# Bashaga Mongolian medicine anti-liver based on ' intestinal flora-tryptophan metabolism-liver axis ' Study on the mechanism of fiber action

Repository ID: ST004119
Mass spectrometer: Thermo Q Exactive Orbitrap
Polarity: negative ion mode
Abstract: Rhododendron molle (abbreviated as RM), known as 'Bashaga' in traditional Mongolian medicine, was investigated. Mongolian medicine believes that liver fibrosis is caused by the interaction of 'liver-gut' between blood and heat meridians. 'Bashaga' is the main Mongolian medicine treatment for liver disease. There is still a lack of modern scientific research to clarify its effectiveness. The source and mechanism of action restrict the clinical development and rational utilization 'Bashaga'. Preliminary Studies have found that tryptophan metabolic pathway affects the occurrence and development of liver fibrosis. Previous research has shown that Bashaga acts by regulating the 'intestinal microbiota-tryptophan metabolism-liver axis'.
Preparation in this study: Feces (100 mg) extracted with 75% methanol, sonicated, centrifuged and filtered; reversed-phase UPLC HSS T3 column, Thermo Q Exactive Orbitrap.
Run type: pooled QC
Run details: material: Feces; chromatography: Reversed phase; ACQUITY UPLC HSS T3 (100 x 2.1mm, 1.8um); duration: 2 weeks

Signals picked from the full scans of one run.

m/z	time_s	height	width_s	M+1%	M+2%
375.290	551	4.3e5	13	-	-
426.172	551	3.3e5	13	-	-
443.174	551	2.7e5	13	-	-
445.174	551	1.9e5	13	-	-
482.147	551	1.3e5	8	-	-
507.234	551	8.0e4	15	-	-
395.174	551	5.0e4	6	-	-
441.263	551	4.8e4	11	-	-
605.479	551	4.8e4	34	-	-
395.153	551	3.1e4	11	-	-
270.778	551	2.5e4	19	-	-
437.327	553	1.1e5	13	-	-
539.172	553	7.6e4	13	-	-
513.320	553	6.8e4	8	-	-
506.340	553	4.9e4	15	-	-
524.224	553	4.0e4	15	-	-
118.898	556	4.3e5	9	-	-
494.334	556	4.2e5	6	-	-
150.889	556	4.2e5	11	-	-
218.876	556	3.6e5	9	-	-
467.315	556	3.1e5	11	30	54
339.215	556	3.1e5	6	-	-
118.926	556	2.5e5	28	-	-
194.905	556	2.3e5	11	-	-
120.896	556	2.2e5	9	-	-
622.204	556	2.0e5	6	-	-
138.889	556	1.8e5	11	-	-
532.302	556	1.7e5	6	-	-
220.872	556	1.5e5	9	-	-
473.364	556	1.3e5	21	-	-
564.240	556	1.3e5	6	-	-
507.369	556	1.3e5	52	-	-
321.243	556	1.2e5	11	-	-
609.252	556	1.2e5	9	-	-
167.836	556	1.0e5	11	-	-
189.861	556	9.7e4	11	-	-
313.111	556	8.6e4	15	-	-
573.416	556	8.6e4	6	-	-
151.889	556	5.7e4	6	-	-
541.319	556	5.5e4	26	-	-
246.895	556	5.1e4	11	-	-
527.304	556	4.9e4	13	-	-
511.273	556	4.8e4	19	-	-
321.044	556	4.5e4	13	-	-
190.858	556	4.1e4	9	-	-
157.930	556	2.4e4	24	-	-
551.301	556	2.3e4	17	-	-
589.302	558	1.5e5	9	-	-
152.886	558	1.3e5	9	-	-
605.442	558	1.2e5	60	-	-
169.833	558	8.9e4	9	-	-
467.334	558	6.9e4	13	-	-
148.969	558	6.5e4	11	-	-
399.184	558	6.5e4	11	-	-
411.221	558	5.2e4	9	-	-
290.854	558	5.0e4	63	-	-
472.834	558	4.5e4	32	-	-
513.289	558	4.3e4	13	-	-
328.052	558	3.6e4	11	-	-
137.009	558	3.2e4	17	-	-
326.830	558	3.2e4	24	-	-
593.265	560	6.0e4	11	-	-
533.385	560	5.6e4	54	-	-
543.334	560	4.0e4	24	-	-
428.134	560	3.0e4	19	-	-
538.323	562	3.2e5	11	30	-
511.305	562	1.6e5	9	-	-
415.180	562	1.4e5	6	-	-
564.338	562	8.5e4	11	-	-
429.301	562	5.9e4	11	-	-
474.367	562	3.6e4	17	-	-
477.359	562	3.5e4	35	-	-
594.378	564	3.5e5	11	-	-
459.312	564	1.8e5	11	31	-
283.228	564	1.7e5	11	-	-
621.401	564	1.6e5	9	-	-
440.119	564	1.5e5	9	-	-
383.317	564	1.4e5	24	36	-
442.116	564	9.5e4	9	-	-
519.073	564	5.6e4	11	-	-
218.825	564	5.2e4	9	-	-
606.445	564	4.0e4	84	-	-
193.815	564	3.7e4	15	-	-
517.076	564	2.8e4	11	-	-
165.928	564	2.7e4	17	-	-
147.941	564	2.6e4	41	-	-
427.285	566	2.0e5	9	-	-
173.925	566	1.9e5	43	-	-
207.836	566	1.2e5	19	-	-
222.829	566	9.1e4	13	-	-
236.817	566	6.6e4	17	-	-
115.915	566	5.6e4	32	-	-
537.245	566	4.5e4	15	-	-
297.733	566	4.2e4	9	-	-
154.868	566	3.9e4	15	-	-
161.849	566	2.9e4	11	-	-
569.182	566	2.6e4	11	-	-
170.870	566	2.2e4	26	-	-
413.306	569	2.5e5	9	-	-
163.896	569	1.2e5	15	-	-
215.868	569	9.0e4	13	-	-
481.353	569	6.4e4	28	-	-
217.865	569	5.8e4	11	-	-
324.846	569	4.5e4	11	-	-
165.894	569	3.5e4	11	-	-
738.508	569	2.8e4	39	-	-
226.824	569	2.7e4	9	-	-
246.864	569	2.6e4	13	-	-
323.814	569	2.3e4	17	-	-
237.839	569	2.1e4	22	-	-
174.925	569	2.0e4	32	-	-
362.784	569	2.0e4	13	-	-
356.281	571	3.0e5	9	-	-
452.278	571	1.9e5	22	26	-
312.836	571	9.3e4	13	-	-
435.312	571	8.1e4	17	-	-
447.348	571	7.1e4	9	-	-
119.906	571	6.6e4	15	-	-
313.275	571	5.6e4	13	-	-
275.906	571	4.0e4	11	-	-
425.283	571	3.5e4	17	-	-
340.855	571	3.0e4	35	-	-
294.831	571	2.5e4	13	-	-
433.332	573	2.6e5	11	37	-
471.348	573	1.1e5	9	-	-
198.864	573	3.9e4	19	-	-
148.938	573	3.2e4	41	-	-
598.505	573	3.1e4	24	-	-
217.901	573	3.0e4	19	-	-
627.425	573	2.5e4	17	-	-
601.410	573	2.4e4	11	-	-
719.510	575	2.5e5	13	-	-
593.370	575	1.6e5	9	-	-
521.294	575	7.9e4	15	-	-
125.928	575	2.9e4	17	-	-
478.135	577	4.8e5	11	28	68
473.289	577	4.5e5	9	27	-
436.192	577	4.5e5	6	39	-
471.311	577	4.0e5	9	-	-
427.283	577	3.8e5	9	24	-
498.192	577	3.8e5	6	27	-
514.111	577	3.4e5	11	28	-
455.317	577	3.3e5	6	-	-
469.190	577	3.3e5	6	-	-
397.169	577	3.2e5	9	-	-
451.201	577	3.2e5	6	-	-
452.188	577	3.1e5	6	-	-
553.120	577	2.5e5	9	-	-
490.279	577	2.3e5	9	-	-
488.164	577	2.2e5	9	-	-
449.148	577	1.2e5	6	-	-
612.315	577	9.7e4	17	32	-
471.326	577	7.1e4	22	25	-
539.299	577	7.0e4	15	-	-
116.932	577	6.2e4	19	-	-
600.521	577	6.1e4	17	-	-
615.495	577	5.9e4	13	-	-
321.044	577	5.5e4	19	-	-
490.161	577	5.4e4	11	-	-
617.510	577	5.3e4	24	-	-
496.329	577	4.9e4	13	-	-
130.040	577	4.6e4	35	-	-
166.022	577	2.7e4	34	-	-
270.778	577	2.0e4	22	-	-
564.339	579	4.1e5	11	28	-
430.145	579	7.9e4	9	-	-
148.918	579	7.5e4	73	-	-
409.333	579	4.4e4	17	-	-
194.924	581	7.9e4	58	-	-
382.297	581	7.4e4	13	-	-
603.426	581	6.9e4	28	-	-
415.285	581	5.4e4	15	-	-
225.149	581	4.0e4	19	-	-
552.367	581	3.9e4	9	-	-
180.839	581	3.0e4	43	-	-
377.107	581	2.8e4	9	-	-
555.278	584	4.7e5	11	-	-
498.344	584	2.8e5	13	27	-
118.926	584	2.4e5	15	-	-
106.040	584	2.0e5	13	-	-
580.217	584	1.6e5	7	-	-
437.236	584	1.4e5	13	-	-
258.916	584	8.9e4	158	-	-
134.899	584	7.8e4	9	-	-
512.305	584	7.3e4	13	-	-
495.278	584	6.3e4	17	-	-
457.332	584	4.8e4	26	-	-
595.234	584	4.2e4	45	-	-
102.932	584	3.7e4	13	-	-
363.910	584	3.4e4	49	-	-
138.895	584	3.1e4	11	-	-
462.120	586	5.3e5	7	32	-
371.153	586	4.5e5	9	22	-
406.145	586	4.1e5	9	27	-
518.373	586	4.0e5	9	-	-
356.205	586	3.4e5	7	-	-
528.402	586	2.6e5	9	-	-
375.148	586	2.1e5	9	-	-
461.327	586	1.7e5	9	30	-
393.137	586	1.6e5	7	-	-
438.059	586	1.3e5	9	-	-
354.150	586	1.2e5	7	-	-
425.148	586	8.5e4	7	-	-
134.888	586	7.2e4	22	-	-
152.886	586	6.8e4	37	-	-
459.348	586	6.5e4	22	-	-
465.231	586	4.9e4	11	-	-
607.458	588	4.2e5	11	38	-
118.898	588	1.9e5	26	-	-
192.928	588	1.7e5	82	-	-
444.312	588	1.2e5	15	-	-
407.202	588	1.1e5	7	-	-
440.056	588	9.2e4	9	-	-
535.348	588	9.0e4	13	-	-
639.483	588	8.9e4	11	-	-
563.296	588	8.7e4	37	-	-
326.903	588	7.7e4	101	-	-
353.231	588	7.6e4	9	-	-
629.440	588	6.7e4	13	-	-
129.055	588	3.3e4	75	-	-
606.481	588	3.1e4	17	-	-
268.779	588	3.1e4	41	-	-
514.111	590	2.2e5	11	-	-
609.472	590	1.6e5	9	46	-
385.169	590	9.2e4	9	-	-
535.400	590	6.9e4	47	-	-
293.212	590	6.1e4	13	-	-
398.887	590	2.7e4	32	-	-
146.923	592	1.5e5	9	-	-
338.270	592	1.2e5	15	-	-
394.891	592	6.0e4	88	-	-
580.287	592	4.8e4	28	-	-
216.944	592	3.0e4	15	-	-
527.340	592	2.6e4	45	-	-
342.855	592	2.4e4	13	-	-
649.492	592	2.3e4	13	-	-
326.270	594	2.4e5	6	-	-
473.291	594	2.1e5	9	-	-
365.237	594	1.9e5	17	-	-
479.284	594	1.6e5	37	-	-
209.918	594	1.1e5	84	-	-
461.364	594	7.2e4	11	-	-
561.281	594	6.6e4	37	-	-
554.382	594	5.7e4	13	-	-
236.817	594	5.6e4	19	-	-
235.820	594	3.9e4	17	-	-
345.894	594	3.2e4	24	-	-
343.893	594	3.0e4	22	-	-
217.865	594	2.9e4	26	-	-
253.794	594	2.8e4	9	-	-
100.925	594	2.7e4	28	-	-
525.289	594	2.7e4	17	-	-
207.931	594	2.6e4	30	-	-
189.931	594	2.5e4	50	-	-
111.019	594	2.5e4	32	-	-
356.130	597	3.9e5	9	26	-
346.101	597	2.9e5	9	-	-
412.104	597	2.3e5	9	-	-
339.127	597	1.4e5	9	-	-
348.098	597	1.1e5	11	-	-
523.305	597	9.9e4	34	-	-
698.388	597	5.6e4	26	-	-
519.279	597	4.6e4	19	-	-
587.431	597	4.4e4	45	35	-
427.850	597	2.9e4	13	-	-
509.289	599	2.2e5	9	-	-
325.217	599	1.1e5	11	-	-
565.360	599	1.1e5	11	43	-
473.364	599	9.6e4	17	46	-
323.259	599	6.1e4	9	-	-
415.322	599	5.9e4	15	-	-
222.829	599	4.2e4	11	-	-
464.285	599	3.4e4	11	-	-
492.109	599	3.3e4	11	-	-
123.008	599	3.1e4	28	-	-
354.829	599	2.9e4	26	-	-
142.040	599	2.8e4	15	-	-
536.404	599	2.8e4	37	-	-
640.346	599	2.7e4	17	-	-
571.289	601	4.7e5	24	29	-
481.297	601	2.9e5	32	32	-
499.310	601	1.8e5	24	33	-
327.291	601	1.5e5	11	24	-
715.391	601	1.3e5	13	-	-
163.896	601	8.3e4	22	-	-
106.040	601	7.9e4	11	-	-
122.893	601	7.2e4	19	-	-
274.885	601	6.6e4	32	-	-
480.287	601	5.3e4	26	-	-
411.881	601	4.3e4	47	-	-
191.107	601	4.1e4	62	-	-
639.276	601	4.1e4	11	-	-
115.886	601	4.0e4	26	-	-
358.841	601	3.8e4	30	-	-
578.272	601	3.5e4	17	-	-
509.385	601	3.3e4	24	-	-
246.864	601	3.3e4	15	-	-
171.946	601	3.2e4	28	-	-
563.432	601	3.1e4	30	-	-
738.507	601	3.0e4	22	-	-
384.766	601	2.7e4	19	-	-
378.301	603	2.8e5	6	20	-
431.317	603	1.3e5	22	-	-
475.343	603	6.8e4	15	-	-
297.923	603	2.9e4	22	-	-
286.841	603	2.8e4	32	-	-
705.531	605	2.3e5	9	-	-
199.850	605	1.4e5	49	-	-
235.844	605	5.6e4	26	-	-
239.129	605	4.7e4	39	-	-
200.851	605	4.0e4	24	-	-
611.429	605	3.6e4	21	-	-
257.819	605	3.4e4	22	-	-
699.392	605	3.2e4	26	-	-
118.926	607	3.4e5	9	-	-
512.136	607	3.2e5	6	-	-
446.132	607	2.4e5	6	-	-
184.915	607	1.4e5	77	-	-
447.348	607	1.1e5	9	-	-
125.928	607	7.3e4	30	-	-
215.001	607	4.7e4	26	-	-
593.219	607	4.1e4	32	-	-
102.955	607	3.9e4	21	-	-
115.952	607	3.7e4	15	-	-
377.106	607	3.3e4	19	-	-
115.925	607	3.2e4	19	-	-
341.824	607	3.1e4	17	-	-
256.846	610	3.1e5	39	-	-
338.761	610	7.8e4	9	-	-
359.863	610	5.8e4	60	-	-
310.842	610	5.6e4	9	-	-
218.853	610	5.4e4	39	-	-
321.220	610	3.9e4	15	-	-
219.872	610	3.8e4	9	-	-
378.754	610	3.6e4	32	-	-
525.325	610	3.6e4	26	-	-
208.824	610	3.6e4	34	-	-
244.849	610	3.6e4	13	-	-
524.308	610	3.5e4	28	-	-
262.912	610	3.4e4	22	-	-
573.294	610	3.2e4	24	-	-
367.906	610	3.0e4	19	-	-
637.468	610	2.9e4	17	-	-
433.332	612	4.2e5	9	-	-
427.298	612	3.5e5	8	-	-
217.853	612	1.9e5	73	-	-
201.858	612	1.7e5	36	-	-
174.886	612	7.1e4	32	-	-
316.779	612	6.7e4	24	-	-
212.910	612	6.5e4	36	-	-
323.813	612	5.6e4	21	-	-
238.835	612	5.1e4	30	-	-
413.881	612	4.7e4	28	-	-
223.840	612	4.7e4	17	-	-
248.922	612	4.4e4	30	-	-
376.853	612	4.3e4	11	-	-
174.863	612	4.3e4	34	-	-
285.841	612	4.2e4	13	-	-
471.348	612	4.1e4	15	-	-
236.949	612	3.3e4	28	-	-
185.925	612	3.2e4	41	-	-
382.145	614	2.9e5	8	-	-
149.993	614	2.4e5	99	-	-
461.364	614	1.2e5	13	-	-
438.120	614	1.2e5	8	-	-
352.286	614	1.1e5	13	-	-
342.873	614	5.6e4	32	-	-
189.850	614	5.3e4	37	-	-
496.282	614	4.3e4	23	-	-
254.852	614	4.0e4	24	-	-
202.857	614	3.9e4	34	-	-
304.937	614	3.6e4	24	-	-
285.243	616	5.1e5	8	-	-
429.195	616	4.0e5	15	-	-
293.212	616	9.8e4	13	-	-
370.944	616	6.0e4	32	-	-
306.919	616	5.5e4	17	-	-
211.914	616	4.9e4	13	-	-
306.823	616	4.8e4	24	-	-
299.919	616	4.0e4	17	-	-
339.200	616	4.0e4	15	-	-
136.862	618	1.6e5	13	-	-
267.928	618	1.4e5	47	-	-
253.144	618	1.2e5	30	-	-
760.557	618	1.2e5	15	-	-
257.846	618	8.8e4	36	-	-
295.922	618	7.6e4	32	-	-
387.935	618	7.3e4	21	-	-
407.257	618	6.2e4	13	-	-
777.546	618	3.7e4	13	-	-
224.803	618	3.2e4	19	-	-
323.909	618	2.5e4	45	-	-
277.906	618	2.4e4	30	-	-
699.320	620	2.2e5	11	35	-
507.315	620	1.7e5	34	42	-
495.280	620	1.7e5	17	-	-
432.161	620	1.7e5	6	-	-
677.523	620	1.2e5	26	61	-
471.263	620	9.2e4	9	-	-
148.969	620	7.0e4	13	-	-
